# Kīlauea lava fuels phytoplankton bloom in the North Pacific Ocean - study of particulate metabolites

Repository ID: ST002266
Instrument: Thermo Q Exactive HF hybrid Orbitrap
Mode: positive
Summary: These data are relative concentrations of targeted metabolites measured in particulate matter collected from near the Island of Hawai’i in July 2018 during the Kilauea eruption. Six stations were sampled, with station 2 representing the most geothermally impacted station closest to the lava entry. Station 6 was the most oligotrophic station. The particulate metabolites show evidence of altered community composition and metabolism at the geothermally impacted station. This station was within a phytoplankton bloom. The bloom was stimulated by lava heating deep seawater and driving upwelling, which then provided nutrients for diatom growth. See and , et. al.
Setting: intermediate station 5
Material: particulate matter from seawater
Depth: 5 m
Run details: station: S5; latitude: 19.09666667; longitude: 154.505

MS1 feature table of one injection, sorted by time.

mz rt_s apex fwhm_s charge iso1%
144.9704 836 4.7e4 4 - -
124.0431 836 6.1e4 2 - -
111.5221 836 3.3e4 6 - -
102.0276 836 3.2e4 5 - -
111.0206 837 3.5e5 7 - -
103.9559 837 2.3e5 5 - -
222.6218 837 3.8e4 12 - -
222.6241 838 3.2e4 3 - -
91.0296 843 1.3e5 4 - -
131.0351 843 3.3e4 17 - -
509.5046 843 6.2e4 4 1 42
103.9559 843 2.3e5 10 - -
670.4681 843 3.4e4 4 - -
91.0296 845 1.3e5 2 - -
111.0206 845 3.5e5 3 - -
111.0206 846 3.5e5 2 - -
91.0296 847 1.4e5 3 - -
156.9907 847 8.2e4 65 - -
144.9959 847 4.6e4 7 - -
144.9678 848 3.5e4 47 - -
537.5359 849 5.6e4 14 - -
111.0206 849 3.5e5 2 - -
105.0451 850 1.2e5 27 - -
95.0496 850 5.0e4 35 - -
124.0413 851 7.4e4 13 - -
102.0411 851 3.4e4 11 - -
222.6222 853 3.8e4 10 - -
91.0296 853 1.4e5 5 - -
102.0275 853 3.2e4 18 - -
111.0206 854 3.4e5 4 - -
124.0427 854 5.8e4 1 - -
111.0206 855 3.0e5 1 - -
91.0296 855 1.4e5 3 - -
104.0373 855 6.2e4 340 - -
111.0206 856 3.0e5 1 - -
144.9938 856 5.4e4 3 - -
536.1660 857 2.0e5 3 1 39
306.7655 858 3.4e4 124 - -
222.6238 858 3.3e4 3 - -
111.5220 858 3.2e4 2 - -
91.0296 859 1.4e5 2 - -
291.8304 861 1.2e5 227 - -
144.9703 861 4.4e4 5 - -
235.8689 862 6.9e4 240 - -
91.0296 862 1.2e5 2 - -
310.7597 862 3.4e4 114 - -
91.0296 864 1.3e5 3 - -
233.8718 865 1.9e5 350 - -
582.5938 865 6.8e4 4 1 52
559.5177 866 1.0e5 4 1 46
111.0206 866 2.9e5 4 - -
547.3998 867 4.2e4 3 1 38
91.0296 868 1.3e5 3 - -
105.0451 869 1.2e5 21 - -
91.0296 870 1.3e5 2 - -
111.0206 871 3.1e5 4 - -
91.0296 872 1.4e5 2 - -
565.5673 873 4.8e4 18 - -
111.0206 874 3.2e5 5 - -
111.5222 874 3.2e4 3 - -
91.0296 875 1.4e5 3 - -
107.0608 876 3.3e4 261 - -
520.4365 878 7.4e4 2 1 25
144.9934 878 4.7e4 2 - -
512.5043 880 6.9e4 6 1 36
208.5751 881 1.7e5 10 2 18
215.0895 881 1.4e5 16 - -
228.2323 881 7.3e4 12 - -
199.0537 881 6.5e4 16 - -
95.0496 881 6.4e4 3 - -
198.1853 881 5.5e4 17 - -
370.0665 881 4.1e4 15 - -
160.0228 881 3.9e4 11 - -
91.0296 882 1.4e5 7 - -
216.0964 882 8.0e4 23 - -
159.0304 882 5.5e4 15 - -
182.0271 882 4.1e4 25 - -
92.0374 883 4.7e5 434 - -
222.6227 883 3.8e4 19 - -
95.0496 883 5.4e4 15 - -
111.0206 884 3.0e5 7 - -
91.0296 884 1.3e5 6 - -
105.0451 884 1.2e5 17 - -
610.1846 885 6.3e4 3 1 47
587.5491 887 9.6e4 4 1 47
407.7478 888 4.2e4 85 - -
610.6251 888 6.5e4 4 1 46
349.7891 889 4.7e4 129 - -
111.0206 889 3.0e5 6 - -
289.8334 889 9.6e4 230 - -
308.7626 889 5.4e4 154 - -
351.7861 891 3.5e4 121 - -
144.9935 891 5.9e4 3 - -
91.0296 892 1.4e5 4 - -
409.7448 893 3.6e4 52 - -
106.0530 893 5.3e4 269 - -
680.4805 894 2.8e5 3 1 45
685.4357 894 4.1e4 3 1 55
708.5119 894 2.1e5 3 1 60
222.6229 894 3.5e4 34 - -
105.0451 895 1.2e5 8 - -
91.0296 896 1.4e5 6 - -
111.5220 897 3.3e4 5 - -
115.0603 897 3.4e4 29 - -
144.9706 898 5.9e4 5 - -
144.9943 898 4.3e4 5 - -
111.0206 901 3.0e5 16 - -
91.0296 902 1.3e5 2 - -
105.0451 902 1.2e5 7 - -
424.6800 905 3.2e4 104 - -
91.0296 907 1.2e5 3 - -
95.0609 908 7.1e4 373 - -
593.5985 908 2.2e5 6 1 37
105.0451 910 1.1e5 3 - -
91.0296 910 1.3e5 3 - -
133.0636 912 3.3e4 200 - -
144.9938 915 5.0e4 12 - -
111.0206 915 2.6e5 7 - -
91.0296 915 1.3e5 10 - -
540.5356 915 6.4e4 7 - -
105.0451 917 1.1e5 2 - -
750.4076 920 5.3e4 4 - -
426.6772 920 3.3e4 105 - -
105.0451 920 1.1e5 4 - -
115.5574 920 5.4e4 167 - -
111.0206 922 2.3e5 20 - -
91.0296 924 1.4e5 4 - -
105.0451 926 1.2e5 4 - -
196.8652 928 5.3e4 194 - -
144.9947 929 4.5e4 8 - -
91.0296 930 1.4e5 40 - -
105.0451 930 1.1e5 6 - -
164.9206 933 9.6e4 149 - -
216.0960 933 4.9e4 13 - -
144.9706 935 5.1e4 5 - -
722.9783 935 5.0e4 190 - -
132.0557 935 3.8e4 227 - -
292.7849 936 3.8e4 89 - -
114.5587 937 2.6e5 286 - -
115.0590 937 3.9e4 43 - -
105.0451 938 1.1e5 3 - -
277.8501 938 3.5e4 82 - -
200.9623 938 6.5e4 176 - -
144.9940 938 5.5e4 9 - -
314.7794 938 3.9e4 110 - -
215.8972 939 5.3e4 158 - -
724.9753 939 4.1e4 195 - -
144.9711 939 6.2e4 5 - -
720.9812 939 4.6e4 195 - -
105.0451 940 1.2e5 4 - -
196.0069 941 6.6e4 184 - -
713.0674 943 1.2e5 198 - -
105.0451 944 1.0e5 3 - -
568.5669 945 4.0e4 7 - -
105.0451 946 1.0e5 2 - -
345.0028 947 4.3e4 193 - -
717.0615 949 6.0e4 181 - -
105.0451 951 1.1e5 5 - -
144.9950 951 4.5e4 7 - -
144.9704 952 4.6e4 4 - -
105.0451 953 1.1e5 3 - -
343.0058 954 5.3e4 181 - -
216.0956 954 5.0e4 22 - -
144.9707 956 4.2e4 2 - -
248.1700 957 4.2e4 226 - -
105.0451 957 1.0e5 4 - -
714.0287 957 4.1e4 201 - -
338.0503 958 4.3e4 175 - -
216.0964 960 6.0e4 24 - -
105.0451 960 1.0e5 4 - -
256.8208 960 3.9e4 185 - -
105.0451 965 9.7e4 3 - -
142.9386 965 3.3e4 200 - -
340.0475 966 4.0e4 132 - -
716.0258 966 7.7e4 198 - -
152.0567 967 5.0e4 211 - -
341.0088 967 3.2e4 178 - -
144.9702 967 5.1e4 3 - -
198.8622 968 5.1e4 191 - -
105.0451 968 1.0e5 3 - -
217.8943 969 5.7e4 152 - -
715.0645 970 9.6e4 205 - -
194.0098 970 8.5e4 186 - -
275.8530 970 5.8e4 102 - -
273.8558 970 4.7e4 91 - -
144.9706 970 4.9e4 9 - -
91.0296 970 1.2e5 79 - -
198.9652 971 8.3e4 181 - -
144.9941 971 4.0e4 4 - -
105.0451 971 9.9e4 5 - -
709.0734 972 6.0e4 198 - -
711.0704 973 1.1e5 201 - -
297.9359 973 5.1e4 71 - -
718.0228 976 8.5e4 205 - -
720.0199 976 7.4e4 203 - -
722.0170 977 4.3e4 194 - -
105.0451 977 9.4e4 2 - -
105.0451 979 9.5e4 6 - -
105.0451 986 9.3e4 2 - -
354.9321 989 5.3e4 201 - -
144.9704 989 3.8e4 5 - -
144.9706 991 4.5e4 2 - -
105.0452 996 9.4e4 64 - -
144.9937 998 4.8e4 6 - -
144.9935 1007 5.0e4 7 - -
250.9879 1013 6.1e4 149 - -
144.9705 1013 4.3e4 6 - -
110.5220 1017 6.2e4 12 - -
144.9939 1018 4.7e4 10 - -
144.9707 1025 4.7e4 4 - -
110.5221 1027 5.5e4 6 - -
179.0638 1030 5.2e4 50 - -
148.1120 1030 6.7e4 18 - -
171.1492 1030 8.4e5 21 1 9
228.2323 1030 7.7e4 12 - -
198.1853 1030 6.0e4 17 - -
309.1310 1030 4.3e4 64 - -
134.0966 1030 3.3e4 29 - -
187.1264 1031 1.0e5 19 - -
144.1385 1031 8.9e4 24 - -
186.1853 1031 6.4e4 16 - -
140.1435 1031 5.4e4 30 - -
174.1278 1031 5.1e4 263 - -
199.1806 1031 1.3e5 22 1 13
101.0795 1031 5.9e4 39 - -
216.0964 1031 4.9e4 18 - -
144.9944 1031 4.6e4 2 - -
158.1540 1032 8.8e4 169 - -
110.5220 1033 4.3e4 3 - -
144.9708 1033 4.0e4 3 - -
110.5221 1034 4.9e4 9 - -
281.9583 1035 3.5e4 83 - -
104.1074 1037 1.3e5 125 - -
144.9946 1038 4.4e4 5 - -
144.9706 1043 5.3e4 10 - -
110.5220 1044 3.9e4 3 - -
110.5221 1047 3.7e4 18 - -
169.0886 1048 3.9e4 58 - -
144.9708 1049 5.3e4 5 - -
94.5461 1056 6.3e4 10 - -
173.0785 1056 4.3e4 53 - -
94.5461 1059 6.5e4 23 - -
144.9683 1060 4.6e4 8 - -
203.9337 1061 5.5e4 53 - -
162.9070 1062 7.0e4 61 - -
144.9695 1063 5.0e4 7 - -
298.7875 1065 6.4e4 89 - -
126.1028 1066 3.3e4 2 - -
217.1047 1067 6.5e4 90 - -
347.9612 1067 3.3e4 181 - -
140.9036 1068 3.4e4 66 - -
396.7158 1069 4.9e4 53 - -
180.8731 1069 1.1e5 61 - -
182.8702 1069 3.4e4 46 - -
138.9065 1070 5.2e4 161 - -
296.7904 1070 6.4e4 87 - -
110.5220 1070 3.4e4 6 - -
94.5472 1071 3.6e4 8 - -
144.9707 1071 5.9e4 2 - -
221.8997 1072 2.2e5 59 - -
103.9559 1072 3.1e5 225 - -
96.9223 1072 5.0e4 152 - -
262.9263 1072 5.7e4 50 - -
107.9672 1074 5.3e4 36 - -
306.8192 1074 3.9e4 30 - -
136.0216 1076 1.3e5 42 - -
147.9773 1076 7.2e4 324 - -
365.1361 1076 5.6e4 52 - -
225.1962 1076 6.6e4 124 - -
200.1466 1076 5.1e5 87 1 10
231.9285 1077 8.9e4 24 - -
223.8967 1077 7.0e4 51 - -
103.9559 1077 3.6e5 4 - -
105.9541 1077 1.5e5 339 - -
218.1572 1077 4.6e4 74 - -
198.1067 1079 1.5e5 1 - -
96.0449 1079 1.1e5 2 - -
